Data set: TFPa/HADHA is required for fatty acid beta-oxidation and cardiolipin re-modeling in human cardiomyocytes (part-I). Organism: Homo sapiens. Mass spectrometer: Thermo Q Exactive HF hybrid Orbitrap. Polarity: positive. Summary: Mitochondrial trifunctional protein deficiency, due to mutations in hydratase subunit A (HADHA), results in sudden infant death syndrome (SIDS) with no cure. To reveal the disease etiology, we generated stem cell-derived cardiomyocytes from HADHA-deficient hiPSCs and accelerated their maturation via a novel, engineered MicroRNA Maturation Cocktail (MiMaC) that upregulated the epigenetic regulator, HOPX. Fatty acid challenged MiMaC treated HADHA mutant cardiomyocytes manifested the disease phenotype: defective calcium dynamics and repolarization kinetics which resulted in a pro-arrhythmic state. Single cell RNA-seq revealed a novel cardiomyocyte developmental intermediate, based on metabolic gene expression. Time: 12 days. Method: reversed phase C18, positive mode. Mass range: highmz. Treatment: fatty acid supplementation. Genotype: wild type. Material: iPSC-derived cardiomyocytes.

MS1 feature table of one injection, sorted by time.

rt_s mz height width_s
529 1548.3705 4.5e4 4
529 1723.7344 4.1e4 3
529 1569.4082 3.9e4 4
529 1668.7796 3.5e4 1
529 1683.8497 4.0e4 2
530 1551.8771 8.4e4 5
530 1549.3714 6.9e4 4
530 1530.4383 5.8e4 4
530 1663.7827 5.6e4 3
530 1612.8589 5.5e4 4
530 1674.8241 4.8e4 4
530 1648.8152 4.2e4 4
530 1414.9766 2.3e5 7
530 1398.9525 2.0e5 8
530 1631.8398 1.4e5 3
530 1527.9179 1.1e5 2
530 1600.8969 9.9e4 4
530 1531.8963 9.0e4 4
530 1658.8557 8.0e4 5
530 1616.8672 7.6e4 4
530 1656.8466 7.5e4 5
530 1461.9117 6.8e4 4
530 1690.7997 6.4e4 3
530 1610.8480 6.3e4 4
530 1617.3578 5.7e4 2
530 1716.8089 5.4e4 5
530 1586.8796 5.3e4 4
530 1501.4158 4.8e4 5
530 1694.8014 4.2e4 2
530 1580.3625 3.9e4 4
530 1632.3354 3.9e4 4
530 1590.3570 3.7e4 2
530 1602.3592 3.5e4 5
531 1492.4315 3.4e5 4
531 1481.4374 2.9e5 4
531 1503.4253 2.7e5 8
531 1518.4384 1.8e5 2
531 1558.9107 9.5e4 3
531 1583.8953 8.6e4 2
531 1569.8705 8.2e4 2
531 1593.8660 7.7e4 2
531 1524.9023 7.4e4 2
531 1636.8673 6.8e4 2
531 1556.8974 6.1e4 3
531 1465.9975 6.0e4 12
531 1571.3697 5.5e4 3
531 1554.4012 5.4e4 2
531 1605.3655 5.3e4 2
531 1478.4226 4.9e4 3
531 1614.8678 4.7e4 4
531 1552.3859 4.7e4 2
531 1595.3688 4.2e4 2
531 1641.8620 4.1e4 4
531 1652.8296 3.5e4 4
531 1526.4074 5.3e4 4
531 1537.9103 5.0e4 3
532 1499.9005 7.9e4 3
532 1579.8825 7.6e4 3
532 1451.1938 3.4e5 4
532 1397.9492 2.1e5 9
532 1474.1791 1.2e5 3
532 1455.9921 1.1e5 5
532 1525.8838 1.1e5 4
532 1433.9718 9.2e4 2
533 1480.9389 1.9e5 6
533 1489.4206 1.2e5 4
533 1500.4168 1.4e5 6
534 1450.1902 3.3e5 3
534 1491.4351 3.2e5 6
534 1468.2241 3.1e5 5
534 1551.0967 3.0e5 5
534 1472.1759 2.7e5 4
534 1521.9780 2.2e5 10
534 1501.9137 1.8e5 7
534 1482.9456 1.7e5 8
534 1450.2523 1.5e5 3
534 1469.4447 1.3e5 3
534 1509.0435 1.3e5 3
534 1788.2294 1.2e5 4
534 1524.4094 1.1e5 4
534 1520.8950 1.0e5 4
534 1488.4275 7.6e4 3
534 1572.0496 4.7e4 4
534 1449.7657 3.0e5 3
534 1467.7908 3.0e5 3
534 1517.0219 2.8e5 6
534 1519.0321 2.4e5 3
534 1472.7450 2.3e5 3
534 1511.9157 1.8e5 8
534 1431.9730 1.5e5 3
534 1523.0710 1.1e5 4
534 1523.9826 1.0e5 3
534 1786.2215 2.1e5 3
534 1543.8983 9.0e4 3
534 1540.0954 7.2e4 5
535 1518.0266 3.0e5 3
535 1512.9171 2.5e5 7
535 1480.4380 1.7e5 9
535 1522.9805 1.7e5 9
535 1502.4260 2.9e5 7
535 1521.4021 1.6e5 4
535 1525.4143 1.0e5 2
535 1509.4104 9.1e4 7
535 1507.9321 1.5e5 2
535 1499.4171 1.1e5 6
536 1574.3835 1.6e5 5
536 1580.8808 5.5e4 3
536 1582.3722 3.9e4 3
536 1510.9125 3.6e5 8
536 1521.8914 7.5e4 2
536 1489.4246 5.6e4 3
536 1498.4210 5.2e4 2
536 1610.8480 5.1e4 5
536 1514.9331 1.4e5 7
536 1567.8688 1.1e5 8
536 1533.9052 7.9e4 7
536 1523.4094 7.3e4 4
536 1501.4183 5.3e4 4
537 1544.8987 2.7e5 4
537 1514.4215 2.2e5 4
537 1575.3852 1.9e5 5
537 1634.8440 1.4e5 7
537 1542.3960 1.3e5 4
537 1571.8765 1.2e5 3
537 1604.3654 1.1e5 5
537 1614.8836 1.1e5 6
537 1602.8649 1.0e5 2
537 1524.9044 9.8e4 3
537 1573.3800 8.4e4 3
537 1549.8834 7.8e4 3
537 1589.8624 7.6e4 2
537 1565.4013 7.3e4 2
537 1526.8958 6.8e4 8
537 1561.3768 6.6e4 2
537 1552.3901 6.6e4 4
537 1469.2234 6.5e4 2
537 1633.3432 6.4e4 4
537 1642.8575 6.3e4 2
537 1586.3860 6.3e4 4
537 1528.4233 6.2e4 2
537 1647.8386 5.4e4 1
537 1593.3707 5.2e4 2
537 1580.3770 5.1e4 4
537 1600.3705 4.2e4 2
537 1414.9772 4.0e4 1
537 1576.8894 2.7e5 7
537 1631.8408 1.7e5 6
537 1583.9056 1.2e5 3
537 1450.0740 1.1e5 1
537 1595.8785 7.6e4 6
537 1690.8030 7.5e4 7
537 1581.8629 6.4e4 3
537 1656.8472 6.3e4 2
537 1699.8252 5.7e4 1
537 1674.8294 5.7e4 6
537 1610.3464 5.4e4 2
537 1663.8286 5.2e4 4
537 1629.8369 5.0e4 1
537 1583.3670 4.4e4 1
537 1673.3170 4.4e4 1
537 1622.3526 4.3e4 4
537 1512.4203 3.7e4 6
537 1563.3899 7.0e4 4
537 1556.4071 6.1e4 2
537 1676.8323 5.0e4 7
537 1630.3508 4.5e4 2
537 1570.3780 3.6e4 2
538 1605.3667 7.4e4 4
538 1646.8522 6.3e4 6
538 1592.8696 6.0e4 5
538 1532.3960 4.9e4 2
538 1648.8372 3.7e4 2
538 1747.7668 3.7e4 6
538 1609.3702 3.7e4 6
538 1598.3895 4.6e4 6
538 1608.8549 4.0e4 5
538 1497.4553 3.5e4 8
538 1622.8537 4.3e4 5
538 1703.3038 3.5e4 3
538 1587.8937 1.7e5 7
538 1588.3940 1.4e5 6
538 1515.4317 1.1e5 5
538 1617.3711 1.0e5 6
538 1593.8753 9.7e4 6
538 1577.3964 9.5e4 4
538 1589.8917 8.3e4 4
538 1636.8618 7.9e4 6
538 1555.9028 7.9e4 7
538 1525.9205 7.7e4 3
538 1689.7993 7.2e4 7
538 1551.8896 6.4e4 8
538 1591.8738 6.3e4 2
538 1642.8755 5.8e4 4
538 1634.3460 5.2e4 6
538 1566.8992 5.0e4 5
538 1537.4183 4.8e4 4
538 1533.4014 4.3e4 5
538 1659.3415 4.3e4 2
538 1625.8316 4.2e4 5
538 1642.3475 3.9e4 2
